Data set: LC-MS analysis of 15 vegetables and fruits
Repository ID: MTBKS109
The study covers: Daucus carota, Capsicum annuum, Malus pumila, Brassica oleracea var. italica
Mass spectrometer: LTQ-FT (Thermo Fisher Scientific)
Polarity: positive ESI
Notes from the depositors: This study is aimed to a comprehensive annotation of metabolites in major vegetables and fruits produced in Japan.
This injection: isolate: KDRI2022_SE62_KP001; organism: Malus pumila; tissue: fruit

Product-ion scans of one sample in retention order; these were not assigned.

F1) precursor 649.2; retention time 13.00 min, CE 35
+ (<10%): m/z 366.1
++ (10-50%): m/z 383.5; 488.4
+++ (>50%): m/z 370.2; 649.6

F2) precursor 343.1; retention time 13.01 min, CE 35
+ (<10%): m/z 145.0; 157.1; 181.3; 186.0; 231.1; 237.2; 265.1; 273.2; 276.9; 279.1; 296.3; 297.3
++ (10-50%): m/z 180.1; 272.2; 287.1; 289.5; 290.1; 324.6; 325.3
+++ (>50%): m/z 325.9

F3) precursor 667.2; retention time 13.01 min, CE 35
+ (<10%): m/z 229.1; 240.9; 314.5; 410.4; 487.5
++ (10-50%): m/z 224.0; 271.3; 290.1; 308.1; 310.4; 326.0; 450.7; 486.7; 488.2; 520.4
+++ (>50%): m/z 289.2; 324.9; 648.6

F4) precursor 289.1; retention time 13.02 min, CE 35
+ (<10%): m/z 96.8; 98.9; 109.0; 110.9; 150.9; 162.8; 165.0; 169.0; 171.1; 172.9; 181.1; 183.0; 185.2; 186.9; 189.1; 192.8; 195.0; 197.2; 199.1; 206.9; 213.0; 217.1; 223.0; 225.0; 229.0; 234.9; 241.0; 258.9; 261.1
++ (10-50%): m/z 117.0; 126.9; 144.9; 211.0; 243.1; 253.1
+++ (>50%): m/z 271.0

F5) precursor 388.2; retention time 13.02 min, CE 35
+ (<10%): m/z 181.0; 192.7; 253.1; 257.3; 258.3; 275.4; 277.0; 342.7; 370.3
++ (10-50%): m/z 144.9; 208.2; 225.9; 258.9; 271.2; 307.0
+++ (>50%): m/z 126.9; 162.9; 289.0; 324.9

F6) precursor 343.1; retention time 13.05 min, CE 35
+ (<10%): m/z 127.9; 145.6; 163.0; 163.8; 180.9; 194.1; 219.1; 241.6; 253.3; 260.0; 315.2
++ (10-50%): m/z 289.0; 289.9
+++ (>50%): m/z 324.9; 325.9

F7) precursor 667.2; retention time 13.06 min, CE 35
+ (<10%): m/z 235.3; 254.2; 290.0; 312.7; 335.6; 362.5; 414.5; 429.1; 555.6
++ (10-50%): m/z 214.2; 240.6; 326.2; 415.9; 449.5; 612.8; 649.1; 649.9; 667.6
+++ (>50%): m/z 288.8; 324.9; 486.7; 487.5

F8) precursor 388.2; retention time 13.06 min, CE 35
+ (<10%): m/z 192.8; 246.8; 270.6; 276.8; 313.2; 368.3; 370.2
++ (10-50%): m/z 127.0; 144.9; 162.9; 208.1; 226.1; 258.9; 271.3; 306.9; 342.8
+++ (>50%): m/z 288.9; 324.8

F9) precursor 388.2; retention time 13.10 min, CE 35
+ (<10%): m/z 128.9; 134.5; 162.4; 180.7; 205.1; 247.0; 271.0; 276.5; 343.1; 354.2
++ (10-50%): m/z 127.0; 144.9; 163.0; 208.1; 226.1; 258.8; 306.7; 324.3
+++ (>50%): m/z 288.9; 325.0

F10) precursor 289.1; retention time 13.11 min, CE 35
+ (<10%): m/z 96.8; 99.0; 108.8; 110.9; 116.9; 123.0; 129.1; 135.1; 143.0; 153.0; 161.0; 163.0; 165.1; 169.0; 170.9; 172.9; 181.0; 186.8; 193.1; 195.0; 199.0; 207.1; 215.1; 223.1; 225.0; 229.1; 235.0; 240.9; 243.0; 259.1; 261.1
++ (10-50%): m/z 126.9; 144.9; 211.0; 253.1
+++ (>50%): m/z 271.0

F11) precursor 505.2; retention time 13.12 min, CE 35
+ (<10%): m/z 183.4; 336.5; 459.3; 460.7
++ (10-50%): m/z 175.1; 197.4; 233.3; 253.3; 268.6; 280.5; 290.1; 294.8; 297.8; 325.0; 326.1; 337.5; 343.1; 462.6; 466.2; 477.6; 482.5; 488.0
+++ (>50%): m/z 254.4; 296.2; 308.3; 310.4; 335.5

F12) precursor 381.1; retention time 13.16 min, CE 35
+ (<10%): m/z 275.3; 308.4; 320.9; 363.1
+++ (>50%): m/z 201.0; 219.0

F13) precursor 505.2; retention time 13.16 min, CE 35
+ (<10%): m/z 299.3; 301.1
++ (10-50%): m/z 166.0; 208.2; 244.1; 255.1; 271.5; 277.9; 282.4; 289.8; 309.4; 313.0; 336.6; 430.1; 441.1; 459.6; 460.4
+++ (>50%): m/z 325.0; 325.8; 335.7

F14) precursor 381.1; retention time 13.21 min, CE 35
+ (<10%): m/z 215.1; 363.2
++ (10-50%): m/z 218.1
+++ (>50%): m/z 200.9; 219.0

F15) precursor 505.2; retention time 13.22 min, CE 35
+ (<10%): m/z 174.8; 180.9; 197.0; 224.2; 255.0; 257.3; 268.9; 296.4; 372.2; 460.2
++ (10-50%): m/z 198.0; 242.1; 270.2; 282.6; 288.7; 289.9; 301.1; 307.3; 310.9; 313.0; 431.6; 459.2; 487.5; 488.4
+++ (>50%): m/z 324.9; 326.0

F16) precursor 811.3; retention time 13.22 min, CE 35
++ (10-50%): m/z 479.4; 735.4; 792.5
+++ (>50%): m/z 556.2; 612.6; 633.6; 642.3; 723.7

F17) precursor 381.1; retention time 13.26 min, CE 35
+ (<10%): m/z 108.9; 308.3; 357.0
+++ (>50%): m/z 201.0; 218.9

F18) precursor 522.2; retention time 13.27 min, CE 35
+ (<10%): m/z 162.6; 180.1; 213.0; 243.0; 258.5; 266.0; 267.1; 268.5; 269.1; 277.0; 283.2; 284.8; 286.0; 288.1; 307.0; 335.6; 359.7; 478.6; 505.5
++ (10-50%): m/z 270.4; 271.3; 288.9; 296.3; 297.2; 298.4; 486.7; 504.5
+++ (>50%): m/z 324.9; 342.9

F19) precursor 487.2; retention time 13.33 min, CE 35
++ (10-50%): m/z 307.0; 309.2; 339.1; 444.4
+++ (>50%): m/z 325.0

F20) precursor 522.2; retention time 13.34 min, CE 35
+ (<10%): m/z 163.0; 179.9; 241.1; 256.3; 259.0; 267.8; 269.4; 271.3; 276.7; 297.4; 307.2; 342.4; 360.4; 420.7; 443.3
++ (10-50%): m/z 270.4; 288.9; 296.6; 298.4; 343.0; 486.7; 504.8
+++ (>50%): m/z 324.8

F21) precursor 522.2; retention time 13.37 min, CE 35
+ (<10%): m/z 180.1; 254.6; 284.2; 296.4; 307.0; 310.1; 312.8; 323.3; 341.9; 502.2
++ (10-50%): m/z 258.7; 269.2; 270.2; 271.2; 288.8; 297.4; 298.3; 486.6; 487.2; 504.7
+++ (>50%): m/z 325.0; 342.9

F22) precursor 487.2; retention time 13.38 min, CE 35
++ (10-50%): m/z 173.1; 287.8; 292.8; 405.0; 426.9; 442.5; 469.4
+++ (>50%): m/z 324.9; 459.6

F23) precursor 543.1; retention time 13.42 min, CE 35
++ (10-50%): m/z 363.1
+++ (>50%): m/z 381.2

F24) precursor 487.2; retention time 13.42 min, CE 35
+ (<10%): m/z 383.5
++ (10-50%): m/z 174.7; 287.9; 306.4; 307.0; 468.8
+++ (>50%): m/z 324.7; 325.4; 396.8; 458.4

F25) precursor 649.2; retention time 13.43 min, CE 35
+ (<10%): m/z 306.8; 366.6; 393.3; 411.1; 477.4; 586.1; 591.7
++ (10-50%): m/z 219.1; 288.8; 324.4; 388.1; 450.9; 467.6; 468.9; 486.8; 558.7
+++ (>50%): m/z 325.0

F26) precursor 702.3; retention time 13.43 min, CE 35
+ (<10%): m/z 227.1; 504.6
++ (10-50%): m/z 216.0; 235.1; 288.9; 342.9; 378.2; 419.3; 450.3; 462.0; 473.9; 520.4; 552.0; 561.1; 612.4; 623.3; 684.3
+++ (>50%): m/z 522.3; 531.4; 540.0

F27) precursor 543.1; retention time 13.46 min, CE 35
+ (<10%): m/z 371.3
++ (10-50%): m/z 363.1
+++ (>50%): m/z 381.1

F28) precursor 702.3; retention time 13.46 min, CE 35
+ (<10%): m/z 289.1; 377.9; 505.3
++ (10-50%): m/z 223.1; 324.7; 359.9; 431.8; 443.4; 450.2; 502.0; 509.9; 521.9; 539.4; 543.5; 551.4; 556.8; 561.1; 683.3; 684.3
+++ (>50%): m/z 531.3; 540.2

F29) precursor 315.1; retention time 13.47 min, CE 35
+ (<10%): m/z 111.6; 121.1; 133.2; 154.2; 173.0; 206.9; 223.1; 226.4; 233.1; 245.4; 261.2; 269.3
++ (10-50%): m/z 144.0; 149.1; 175.1; 177.1; 180.1; 185.2; 187.8; 191.2; 199.2; 213.1; 227.2; 237.2; 255.0; 257.0; 273.1; 286.2; 287.3; 296.5; 297.1; 298.1
+++ (>50%): m/z 183.0

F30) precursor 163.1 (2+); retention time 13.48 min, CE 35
+ (<10%): m/z 84.8; 96.9; 98.9; 102.8; 106.9; 114.9
++ (10-50%): m/z 126.9; 134.9
+++ (>50%): m/z 116.9; 144.9
